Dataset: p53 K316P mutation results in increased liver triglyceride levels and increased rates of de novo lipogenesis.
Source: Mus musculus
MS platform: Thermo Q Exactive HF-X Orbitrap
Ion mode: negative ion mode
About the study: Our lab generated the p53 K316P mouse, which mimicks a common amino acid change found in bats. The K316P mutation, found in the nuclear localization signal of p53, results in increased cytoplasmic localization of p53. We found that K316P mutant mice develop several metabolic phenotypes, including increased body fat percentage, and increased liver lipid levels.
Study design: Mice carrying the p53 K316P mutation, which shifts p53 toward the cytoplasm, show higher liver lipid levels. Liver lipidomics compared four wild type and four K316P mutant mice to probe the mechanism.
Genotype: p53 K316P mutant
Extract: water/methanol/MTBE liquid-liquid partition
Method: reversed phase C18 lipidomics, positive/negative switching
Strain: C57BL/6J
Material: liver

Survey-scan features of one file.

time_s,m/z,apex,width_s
776,1415.901,2.2e5,8
776,744.556,2.0e5,10
776,454.036,1.6e5,27
776,304.984,1.6e5,19
776,479.014,1.6e5,27
776,432.992,1.6e5,10
776,437.004,1.5e5,31
776,408.992,1.5e5,30
776,1265.983,1.4e5,36
776,428.997,1.4e5,11
776,398.988,1.3e5,22
776,475.001,1.2e5,33
776,324.991,1.1e5,16
776,499.021,1.1e5,37
776,497.024,1.1e5,30
776,501.036,1.1e5,16
776,533.043,1.1e5,26
776,467.014,1.1e5,16
776,272.996,1.0e5,27
776,245.004,1.0e5,10
776,282.981,1.0e5,26
776,441.033,8.6e4,16
778,1393.919,7.4e5,10
778,678.641,5.4e5,7
778,746.646,2.9e5,8
778,313.048,1.7e5,25
778,449.004,1.2e5,37
778,346.994,1.1e5,33
778,308.998,1.1e5,30
778,451.019,1.1e5,22
778,281.003,1.1e5,15
778,386.988,1.1e5,10
779,710.667,6.3e5,8
779,988.776,5.6e5,8
779,1014.790,2.4e5,11
779,365.004,1.5e5,27
780,1441.916,9.7e5,8
780,1510.908,2.4e5,10
780,387.026,1.3e5,7
780,527.015,1.3e5,16
